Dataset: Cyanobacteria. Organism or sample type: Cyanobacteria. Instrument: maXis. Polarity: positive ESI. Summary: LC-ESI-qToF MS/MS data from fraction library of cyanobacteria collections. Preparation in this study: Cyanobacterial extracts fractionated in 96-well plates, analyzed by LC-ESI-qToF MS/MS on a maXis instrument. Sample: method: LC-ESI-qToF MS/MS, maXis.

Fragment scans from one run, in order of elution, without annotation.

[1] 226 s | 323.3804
151.082,"800"
168.067,"831"
182.115,"800"
210.113,"892"
215.071,"892"
274.135,"800"
277.218,"892"
280.087,"738"
305.215,"862"
321.204,"1000"

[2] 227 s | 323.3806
146.985,"541"
159.123,"445"
241.113,"541"
251.071,"556"
269.085,"422"
283.097,"496"
301.106,"548"
305.205,"467"
321.208,"1000"
321.238,"771"

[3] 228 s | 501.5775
216.034,"21"
231.064,"51"
232.072,"21"
249.075,"27"
273.143,"1000"
274.146,"172"
275.156,"34"
439.139,"24"
481.304,"49"
499.157,"68"

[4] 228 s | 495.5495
136.075,"248"
192.067,"322"
231.065,"570"
235.099,"860"
238.107,"271"
251.157,"206"
253.111,"759"
267.126,"877"
285.136,"1000"
303.148,"377"

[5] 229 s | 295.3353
123.875,"328"
131.049,"333"
140.983,"305"
160.133,"1000"
244.221,"339"
247.162,"483"
260.086,"379"
277.213,"362"
279.229,"471"
293.243,"926"

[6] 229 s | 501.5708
231.064,"130"
232.069,"65"
249.076,"33"
273.144,"1000"
274.146,"198"
275.153,"31"
404.276,"64"
481.306,"31"
499.164,"78"
499.285,"27"

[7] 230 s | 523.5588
175.040,"67"
231.062,"146"
251.161,"1000"
252.164,"272"
253.166,"74"
273.141,"210"
295.188,"165"
296.192,"71"
439.134,"64"
461.125,"50"

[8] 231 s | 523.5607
231.065,"40"
251.162,"1000"
252.165,"214"
253.168,"21"
273.143,"73"
295.187,"108"
296.189,"25"
439.139,"24"
461.119,"21"

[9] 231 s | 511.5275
205.062,"225"
251.071,"959"
251.164,"267"
269.083,"304"
283.098,"378"
301.109,"541"
302.113,"254"
314.114,"312"
479.244,"1000"
480.245,"661"

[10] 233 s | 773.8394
273.143,"1000"
274.146,"181"
421.259,"97"
423.273,"123"
439.137,"82"
467.216,"200"
523.296,"585"
524.300,"189"
771.319,"98"
771.423,"83"

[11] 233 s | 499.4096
231.064,"1000"
232.069,"217"
249.071,"160"
273.142,"807"
274.148,"135"
291.084,"197"
291.159,"135"
379.123,"236"
404.270,"214"
439.139,"578"

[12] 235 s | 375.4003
158.970,"97"
161.132,"92"
167.150,"104"
191.103,"99"
195.106,"102"
197.918,"99"
244.082,"90"
295.189,"1000"
331.183,"99"
373.198,"505"

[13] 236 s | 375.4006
175.117,"302"
267.080,"259"
278.206,"316"
279.100,"245"
295.189,"596"
303.191,"259"
303.247,"250"
349.153,"250"
359.143,"259"
373.199,"1000"

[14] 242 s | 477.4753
135.072,"589"
198.071,"589"
250.177,"567"
259.118,"645"
273.096,"611"
366.822,"656"
403.126,"767"
407.026,"633"
475.268,"1000"
475.297,"700"

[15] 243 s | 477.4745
212.210,"747"
250.176,"747"
290.115,"962"
300.202,"1000"
329.194,"696"
371.126,"709"
411.788,"721"
475.264,"671"
475.312,"937"
475.349,"760"

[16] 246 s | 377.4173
166.084,"62"
187.144,"79"
232.094,"60"
233.081,"153"
239.171,"87"
297.248,"61"
304.193,"63"
315.151,"92"
331.189,"61"
375.213,"1000"

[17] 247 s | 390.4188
149.023,"1000"
173.135,"658"
203.096,"895"
223.105,"842"
261.092,"645"
263.121,"619"
263.234,"684"
309.228,"658"
329.189,"698"
379.157,"619"

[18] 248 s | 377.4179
151.078,"131"
177.092,"131"
179.031,"164"
233.082,"269"
249.144,"155"
264.171,"150"
305.184,"160"
315.195,"176"
375.214,"1000"
375.264,"205"

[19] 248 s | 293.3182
95.098,"188"
139.009,"208"
140.106,"252"
142.124,"338"
159.118,"191"
160.135,"427"
205.109,"215"
273.220,"181"
291.157,"1000"
291.195,"1000"

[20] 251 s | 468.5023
121.099,"651"
195.076,"711"
312.921,"735"
327.131,"1000"
369.152,"795"
404.255,"867"
411.209,"747"
425.171,"723"
444.744,"735"
466.227,"831"

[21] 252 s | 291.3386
115.022,"101"
118.963,"80"
143.085,"95"
160.131,"317"
161.133,"115"
192.998,"84"
211.145,"84"
273.186,"177"
289.136,"88"
289.176,"1000"

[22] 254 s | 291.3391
99.012,"401"
105.069,"394"
121.064,"701"
133.101,"409"
160.133,"1000"
163.022,"401"
273.185,"650"
273.208,"635"
288.928,"401"
289.176,"817"

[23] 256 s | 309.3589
133.101,"87"
147.078,"80"
161.100,"68"
169.120,"75"
171.104,"131"
223.132,"129"
224.144,"85"
273.183,"123"
291.196,"1000"
292.200,"160"

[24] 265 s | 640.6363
236.089,"189"
308.148,"119"
331.188,"1000"
332.195,"163"
353.173,"144"
393.254,"108"
469.193,"206"
541.252,"229"
568.260,"129"
637.432,"135"

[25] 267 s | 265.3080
109.105,"972"
130.079,"426"
133.085,"444"
147.114,"426"
175.107,"417"
223.944,"1000"
231.136,"398"
247.143,"435"
249.182,"639"
263.194,"407"

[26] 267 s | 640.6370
308.150,"553"
328.113,"547"
397.167,"480"
398.182,"460"
436.218,"547"
469.199,"880"
470.190,"567"
541.252,"487"
568.269,"1000"
569.266,"920"

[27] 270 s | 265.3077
163.152,"419"
178.044,"387"
193.050,"412"
219.101,"412"
221.119,"412"
224.105,"371"
226.953,"379"
237.075,"403"
263.128,"1000"
263.228,"363"

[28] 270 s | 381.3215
177.091,"258"
191.031,"199"
203.032,"160"
205.085,"168"
215.068,"234"
218.047,"194"
233.079,"1000"
234.082,"285"
379.186,"165"
379.242,"468"

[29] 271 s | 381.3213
178.967,"85"
180.041,"82"
193.043,"171"
227.019,"79"
233.081,"1000"
234.085,"355"
262.200,"81"
315.177,"81"
348.241,"85"
379.246,"257"

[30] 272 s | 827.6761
133.105,"98"
325.193,"108"
327.079,"102"
365.264,"114"
403.114,"417"
404.116,"147"
405.252,"102"
438.836,"104"
447.141,"1000"
448.143,"642"

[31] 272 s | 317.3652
76.047,"121"
145.100,"187"
229.967,"130"
240.997,"121"
247.131,"202"
273.180,"234"
299.198,"1000"
300.206,"208"
307.155,"123"
315.226,"815"

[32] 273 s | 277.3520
91.054,"726"
105.069,"554"
119.080,"457"
121.099,"531"
135.118,"1000"
149.134,"571"
163.147,"623"
195.138,"440"
235.169,"806"
241.197,"749"

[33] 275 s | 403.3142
194.077,"909"
209.121,"586"
239.224,"505"
255.064,"768"
256.128,"546"
303.229,"515"
317.209,"515"
339.190,"717"
401.187,"536"
401.230,"1000"

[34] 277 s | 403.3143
123.119,"197"
255.060,"325"
273.148,"194"
294.047,"242"
317.212,"232"
339.191,"322"
363.110,"187"
401.167,"370"
401.230,"1000"
401.289,"211"

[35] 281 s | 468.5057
151.112,"486"
174.145,"496"
179.073,"505"
328.652,"569"
332.951,"789"
346.232,"716"
450.261,"862"
451.256,"1000"
451.308,"496"
466.339,"486"

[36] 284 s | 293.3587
109.070,"155"
140.107,"158"
160.132,"494"
203.140,"217"
205.122,"301"
233.833,"149"
273.215,"310"
274.219,"244"
279.237,"208"
291.193,"1000"

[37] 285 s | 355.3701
159.117,"380"
201.146,"467"
255.175,"554"
273.137,"393"
273.186,"533"
292.205,"393"
301.216,"373"
309.204,"673"
325.180,"1000"
337.235,"613"

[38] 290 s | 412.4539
119.090,"171"
144.101,"164"
198.087,"164"
207.103,"160"
253.067,"217"
279.180,"164"
311.118,"167"
333.203,"1000"
352.277,"354"
393.277,"171"

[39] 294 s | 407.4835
152.104,"410"
198.064,"426"
276.186,"282"
303.102,"380"
307.053,"364"
309.198,"282"
358.237,"1000"
362.121,"287"
372.251,"467"
373.280,"297"

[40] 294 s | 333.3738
133.102,"273"
189.163,"617"
207.174,"1000"
208.176,"336"
223.172,"164"
288.877,"160"
313.178,"151"
314.179,"137"
315.679,"137"
331.190,"464"

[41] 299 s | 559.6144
100.110,"183"
120.080,"213"
176.070,"54"
203.143,"57"
212.095,"58"
220.129,"75"
248.133,"109"
375.226,"1000"
376.230,"323"
543.243,"58"

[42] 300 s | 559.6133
100.113,"44"
120.077,"54"
202.123,"46"
220.133,"146"
375.228,"1000"
376.231,"293"
376.288,"35"
379.198,"41"
458.933,"37"
527.235,"34"

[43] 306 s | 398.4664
143.072,"197"
144.083,"209"
252.881,"156"
270.066,"174"
281.083,"165"
349.268,"165"
361.234,"1000"
366.270,"174"
370.129,"156"
396.222,"226"

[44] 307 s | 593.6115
120.080,"101"
134.095,"394"
206.938,"90"
278.166,"108"
346.206,"92"
347.202,"95"
409.213,"1000"
410.218,"385"
411.221,"93"
412.212,"114"

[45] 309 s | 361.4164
131.085,"31"
192.028,"30"
201.138,"31"
243.112,"36"
270.903,"33"
284.255,"34"
291.159,"37"
314.717,"33"
315.204,"32"
359.220,"1000"

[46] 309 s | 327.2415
98.994,"508"
152.062,"1000"
153.070,"422"
161.134,"445"
215.025,"922"
233.038,"633"
251.050,"742"
255.107,"461"
275.141,"539"
295.200,"430"

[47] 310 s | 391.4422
149.024,"591"
198.935,"378"
223.168,"646"
303.227,"421"
315.193,"701"
315.777,"329"
316.212,"354"
349.058,"1000"
350.062,"451"
368.233,"354"

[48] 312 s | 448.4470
221.033,"397"
222.036,"44"
223.030,"244"
232.175,"35"
250.176,"1000"
251.179,"68"
273.175,"32"
304.241,"27"
412.306,"37"
430.294,"53"

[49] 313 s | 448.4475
150.093,"92"
185.134,"78"
221.032,"570"
222.039,"88"
223.031,"212"
250.176,"1000"
251.180,"192"
252.183,"61"
314.113,"70"
398.278,"72"

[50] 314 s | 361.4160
133.102,"360"
149.062,"284"
186.064,"239"
238.124,"252"
243.885,"261"
275.192,"504"
279.228,"239"
315.195,"450"
359.217,"1000"
359.263,"288"

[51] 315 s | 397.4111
271.162,"33"
293.203,"33"
320.222,"40"
338.279,"35"
343.221,"42"
344.226,"62"
350.187,"33"
361.235,"1000"
362.237,"223"
363.236,"44"

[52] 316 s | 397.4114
146.111,"32"
193.048,"119"
194.055,"42"
319.230,"60"
342.097,"35"
343.228,"48"
361.234,"1000"
362.239,"195"
362.282,"32"
363.239,"27"

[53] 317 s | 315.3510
91.049,"540"
97.063,"506"
159.125,"782"
171.989,"471"
179.069,"494"
258.282,"529"
303.197,"471"
309.074,"506"
311.134,"598"
313.213,"1000"

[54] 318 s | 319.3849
97.065,"154"
129.057,"174"
145.103,"207"
225.159,"146"
242.284,"242"
275.200,"710"
301.212,"1000"
302.222,"323"
303.229,"232"
317.215,"189"

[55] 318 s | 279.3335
95.083,"435"
123.116,"584"
131.087,"442"
135.113,"552"
137.133,"1000"
145.099,"526"
151.145,"558"
165.164,"474"
209.152,"442"
223.165,"604"

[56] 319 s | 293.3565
109.104,"224"
119.086,"232"
158.120,"212"
160.132,"1000"
165.093,"240"
207.210,"208"
233.189,"220"
272.152,"236"
273.211,"228"
275.199,"224"

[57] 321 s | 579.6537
279.104,"140"
279.194,"160"
301.175,"1000"
302.178,"173"
309.181,"134"
319.222,"199"
320.234,"271"
320.251,"202"
321.129,"386"
321.179,"161"

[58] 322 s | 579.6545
301.174,"1000"
302.178,"210"
309.182,"180"
310.184,"145"
319.222,"306"
320.225,"246"
320.254,"431"
321.132,"339"
321.253,"261"
562.331,"185"

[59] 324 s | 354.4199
135.081,"117"
201.159,"119"
279.193,"1000"
280.193,"253"
280.251,"119"
293.208,"185"
303.226,"130"
313.132,"242"
317.215,"117"
330.143,"149"

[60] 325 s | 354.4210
98.055,"37"
107.090,"49"
206.977,"39"
219.073,"43"
219.176,"39"
275.200,"164"
279.193,"1000"
303.230,"106"
311.129,"43"
329.145,"57"
